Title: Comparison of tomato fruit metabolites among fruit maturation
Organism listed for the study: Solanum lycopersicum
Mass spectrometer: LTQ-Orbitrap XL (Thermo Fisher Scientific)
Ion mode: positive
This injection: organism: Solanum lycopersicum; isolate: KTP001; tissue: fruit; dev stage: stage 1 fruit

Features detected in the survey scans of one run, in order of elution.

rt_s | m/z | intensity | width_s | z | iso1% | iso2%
616 | 455.027 | 5.9e4 | 22 | - | - | -
616 | 225.528 | 4.9e4 | 20 | - | - | -
616 | 355.121 | 4.5e4 | 14 | - | - | -
616 | 271.118 | 3.7e4 | 12 | - | - | -
616 | 259.081 | 3.2e4 | 12 | - | - | -
618 | 226.547 | 5.2e4 | 14 | - | - | -
618 | 439.055 | 5.0e4 | 22 | - | - | -
618 | 731.180 | 4.7e4 | 17 | 1 | 44 | -
618 | 578.196 | 4.3e4 | 19 | - | - | -
618 | 393.058 | 3.4e4 | 15 | - | - | -
618 | 578.131 | 3.1e4 | 17 | - | - | -
619 | 400.160 | 1.0e5 | 15 | 1 | 22 | -
619 | 145.028 | 6.9e4 | 14 | - | - | -
619 | 425.066 | 5.1e4 | 19 | - | - | -
619 | 374.076 | 4.3e4 | 12 | - | - | -
621 | 377.084 | 1.1e5 | 20 | 1 | 20 | -
621 | 199.188 | 5.9e4 | 16 | - | - | -
621 | 335.134 | 5.5e4 | 16 | - | - | -
621 | 217.542 | 5.5e4 | 11 | - | - | -
621 | 355.081 | 5.2e4 | 17 | - | - | -
621 | 578.154 | 3.8e4 | 13 | - | - | -
621 | 327.057 | 3.3e4 | 12 | - | - | -
621 | 190.049 | 3.3e4 | 37 | - | - | -
622 | 355.111 | 1.1e5 | 15 | - | - | -
622 | 370.171 | 5.0e4 | 12 | 1 | 19 | -
622 | 190.070 | 3.2e4 | 43 | - | - | -
624 | 355.094 | 8.0e4 | 12 | 1 | 17 | -
624 | 241.107 | 5.8e4 | 16 | - | - | -
625 | 438.233 | 1.4e5 | 12 | 1 | 20 | -
625 | 276.180 | 9.4e4 | 16 | - | - | -
625 | 334.140 | 6.2e4 | 13 | - | - | -
625 | 327.047 | 4.7e4 | 11 | - | - | -
625 | 578.289 | 2.9e4 | 14 | - | - | -
627 | 282.097 | 9.2e4 | 15 | 1 | 14 | -
629 | 436.181 | 1.7e5 | 12 | 1 | 16 | -
632 | 323.160 | 1.5e5 | 15 | 1 | 18 | -
632 | 416.373 | 3.1e4 | 222 | - | - | -
634 | 209.117 | 1.9e5 | 15 | 1 | 12 | -
634 | 406.207 | 1.1e5 | 13 | 1 | 24 | -
636 | 354.176 | 8.3e4 | 11 | - | - | -
636 | 175.097 | 4.3e4 | 11 | - | - | -
636 | 607.235 | 4.1e4 | 11 | - | - | -
636 | 577.783 | 3.2e4 | 17 | - | - | -
640 | 295.165 | 6.8e4 | 13 | 1 | 17 | -
644 | 327.036 | 4.2e4 | 26 | - | - | -
646 | 374.145 | 1.1e5 | 15 | 1 | 14 | -
646 | 577.706 | 3.3e4 | 22 | - | - | -
651 | 227.091 | 3.0e4 | 15 | - | - | -
653 | 178.036 | 3.3e4 | 15 | - | - | -
653 | 577.988 | 2.9e4 | 32 | - | - | -
655 | 199.184 | 6.1e4 | 37 | - | - | -
655 | 327.064 | 4.7e4 | 9 | - | - | -
655 | 578.158 | 3.7e4 | 11 | - | - | -
655 | 578.044 | 3.4e4 | 22 | - | - | -
657 | 210.076 | 9.9e4 | 15 | 1 | 12 | -
657 | 464.213 | 5.5e4 | 17 | - | - | -
659 | 389.155 | 1.5e5 | 15 | 1 | 19 | -
659 | 457.112 | 4.6e4 | 11 | - | - | -
661 | 445.182 | 1.5e5 | 13 | 1 | 20 | -
661 | 276.217 | 4.5e4 | 17 | - | - | -
661 | 428.155 | 2.9e4 | 13 | - | - | -
662 | 276.180 | 1.4e5 | 13 | - | - | -
662 | 277.166 | 3.8e4 | 13 | - | - | -
662 | 237.187 | 3.1e4 | 155 | - | - | -
666 | 327.054 | 5.8e4 | 26 | - | - | -
668 | 225.076 | 1.7e5 | 13 | 1 | 12 | -
670 | 404.155 | 7.5e4 | 15 | 1 | 22 | -
670 | 163.039 | 7.1e4 | 13 | - | - | -
670 | 207.065 | 5.4e4 | 11 | - | - | -
670 | 578.205 | 2.9e4 | 17 | - | - | -
672 | 160.141 | 2.0e5 | 15 | 2 | 20 | -
672 | 203.223 | 1.5e5 | 15 | 1 | 13 | -
672 | 151.112 | 1.2e5 | 15 | - | - | -
672 | 177.055 | 9.7e4 | 13 | - | - | -
672 | 199.187 | 5.6e4 | 34 | - | - | -
672 | 129.139 | 5.3e4 | 13 | - | - | -
672 | 235.175 | 4.1e4 | 45 | - | - | -
674 | 225.149 | 1.7e5 | 15 | 1 | 15 | -
674 | 357.118 | 1.0e5 | 13 | - | - | -
674 | 404.228 | 6.8e4 | 13 | - | - | -
674 | 432.259 | 5.8e4 | 17 | - | - | -
674 | 374.145 | 5.8e4 | 17 | - | - | -
676 | 207.138 | 1.4e5 | 19 | 1 | 14 | -
676 | 652.273 | 3.0e4 | 11 | - | - | -
677 | 274.201 | 6.8e4 | 23 | - | - | -
677 | 327.037 | 6.0e4 | 23 | - | - | -
677 | 578.034 | 3.0e4 | 13 | - | - | -
679 | 199.189 | 6.6e4 | 25 | - | - | -
679 | 169.662 | 4.4e4 | 21 | - | - | -
679 | 394.244 | 3.5e4 | 13 | - | - | -
681 | 199.181 | 7.5e4 | 167 | - | - | -
681 | 193.071 | 5.8e4 | 13 | - | - | -
681 | 400.218 | 5.4e4 | 15 | - | - | -
681 | 578.087 | 3.6e4 | 45 | - | - | -
681 | 578.143 | 3.1e4 | 19 | - | - | -
683 | 178.175 | 4.0e4 | 13 | - | - | -
683 | 355.343 | 3.9e4 | 10 | - | - | -
683 | 161.149 | 3.4e4 | 10 | - | - | -
683 | 390.184 | 3.2e4 | 12 | - | - | -
683 | 578.174 | 3.1e4 | 17 | - | - | -
685 | 578.231 | 3.2e4 | 32 | - | - | -
687 | 209.117 | 5.8e4 | 27 | - | - | -
687 | 327.031 | 3.6e4 | 15 | - | - | -
687 | 191.107 | 3.4e4 | 17 | - | - | -
689 | 389.181 | 1.4e5 | 15 | - | - | -
689 | 434.238 | 6.0e4 | 23 | - | - | -
689 | 464.213 | 5.4e4 | 15 | 1 | 15 | -
689 | 411.162 | 3.4e4 | 21 | - | - | -
693 | 684.235 | 7.1e4 | 11 | 1 | 25 | -
693 | 474.176 | 6.5e4 | 15 | - | - | -
693 | 246.170 | 3.7e4 | 147 | - | - | -
693 | 577.730 | 2.9e4 | 11 | - | - | -
695 | 307.165 | 3.5e4 | 15 | - | - | -
697 | 327.042 | 4.6e4 | 42 | - | - | -
698 | 207.138 | 1.2e5 | 13 | 1 | 12 | -
698 | 293.117 | 7.1e4 | 11 | - | - | -
698 | 423.179 | 6.5e4 | 13 | - | - | -
698 | 369.191 | 5.1e4 | 13 | - | - | -
698 | 327.046 | 4.0e4 | 17 | - | - | -
698 | 191.085 | 3.0e4 | 11 | - | - | -
698 | 578.080 | 3.0e4 | 15 | - | - | -
700 | 189.127 | 1.7e5 | 13 | - | - | -
700 | 404.228 | 9.7e4 | 13 | 1 | 17 | -
700 | 290.150 | 4.9e4 | 15 | - | - | -
700 | 123.117 | 3.4e4 | 21 | - | - | -
704 | 230.175 | 3.7e4 | 13 | - | - | -
706 | 276.217 | 8.5e4 | 25 | 1 | 14 | -
706 | 356.191 | 5.4e4 | 11 | - | - | -
708 | 199.192 | 5.8e4 | 28 | - | - | -
708 | 327.060 | 3.8e4 | 13 | - | - | -
710 | 577.735 | 4.0e4 | 11 | - | - | -
713 | 440.148 | 6.3e4 | 11 | - | - | -
713 | 388.254 | 5.9e4 | 17 | - | - | -
713 | 905.256 | 5.8e4 | 11 | 1 | 35 | -
715 | 577.765 | 2.9e4 | 22 | - | - | -
717 | 340.103 | 5.8e4 | 15 | - | - | -
717 | 596.255 | 4.8e4 | 13 | - | - | -
717 | 487.192 | 4.4e4 | 11 | - | - | -
717 | 325.139 | 4.1e4 | 9 | - | - | -
717 | 404.155 | 3.3e4 | 15 | - | - | -
719 | 225.076 | 4.9e4 | 13 | - | - | -
723 | 577.579 | 3.3e4 | 13 | - | - | -
723 | 577.656 | 3.3e4 | 29 | - | - | -
724 | 252.087 | 1.2e5 | 17 | - | - | -
724 | 199.193 | 5.7e4 | 9 | - | - | -
726 | 339.107 | 8.1e4 | 11 | 1 | 22 | -
726 | 357.118 | 6.1e4 | 11 | - | - | -
726 | 320.243 | 4.2e4 | 15 | - | - | -
726 | 206.081 | 4.2e4 | 13 | - | - | -
728 | 177.055 | 6.1e4 | 15 | - | - | -
728 | 274.201 | 5.9e4 | 20 | - | - | -
728 | 119.107 | 3.4e4 | 26 | - | - | -
730 | 540.229 | 1.6e5 | 13 | 1 | 24 | -
732 | 361.149 | 8.7e4 | 11 | - | - | -
734 | 199.186 | 4.4e4 | 13 | - | - | -
736 | 327.045 | 4.5e4 | 17 | - | - | -
738 | 235.177 | 3.2e4 | 17 | - | - | -
738 | 235.175 | 3.1e4 | 76 | - | - | -
739 | 145.050 | 1.8e5 | 142 | - | - | -
739 | 773.214 | 7.7e4 | 13 | 1 | 49 | -
739 | 536.197 | 4.5e4 | 13 | 1 | 27 | -
739 | 578.015 | 3.8e4 | 5 | - | - | -
741 | 264.147 | 1.2e5 | 11 | 2 | 31 | -
741 | 336.155 | 1.0e5 | 11 | 2 | 34 | -
741 | 211.133 | 6.4e4 | 35 | - | - | -
741 | 205.143 | 6.4e4 | 13 | - | - | -
741 | 219.149 | 4.3e4 | 13 | - | - | -
741 | 190.055 | 3.0e4 | 209 | - | - | -
741 | 190.062 | 2.9e4 | 155 | - | - | -
743 | 229.143 | 1.5e5 | 22 | 1 | 14 | -
743 | 408.223 | 9.0e4 | 22 | - | - | -
743 | 384.223 | 5.7e4 | 13 | 1 | 34 | -
743 | 577.794 | 3.4e4 | 28 | - | - | -
745 | 596.218 | 3.5e4 | 9 | - | - | -
747 | 199.192 | 5.9e4 | 20 | - | - | -
747 | 577.609 | 3.9e4 | 18 | - | - | -
747 | 577.703 | 3.4e4 | 20 | - | - | -
748 | 712.230 | 1.4e5 | 15 | 1 | 28 | 9
748 | 577.784 | 3.0e4 | 28 | - | - | -
750 | 295.102 | 9.7e4 | 13 | - | - | -
750 | 153.055 | 6.3e4 | 13 | - | - | -
750 | 327.076 | 3.9e4 | 24 | - | - | -
754 | 327.070 | 4.5e4 | 24 | - | - | -
756 | 127.039 | 1.8e5 | 446 | - | - | -
756 | 201.112 | 7.6e4 | 15 | - | - | -
756 | 199.196 | 5.2e4 | 13 | - | - | -
756 | 363.165 | 4.6e4 | 11 | - | - | -
756 | 577.738 | 3.2e4 | 15 | - | - | -
756 | 235.176 | 3.2e4 | 20 | - | - | -
756 | 125.060 | 2.9e4 | 24 | - | - | -
758 | 525.218 | 6.8e4 | 11 | 1 | 24 | -
758 | 578.029 | 4.0e4 | 13 | - | - | -
758 | 233.186 | 3.4e4 | 9 | - | - | -
758 | 542.244 | 3.2e4 | 13 | - | - | -
758 | 577.989 | 3.2e4 | 20 | - | - | -
760 | 188.128 | 8.8e4 | 13 | - | - | -
760 | 170.118 | 8.0e4 | 13 | - | - | -
760 | 199.194 | 5.7e4 | 22 | - | - | -
760 | 675.320 | 4.9e4 | 15 | 1 | 40 | -
761 | 668.240 | 1.8e5 | 11 | 1 | 29 | -
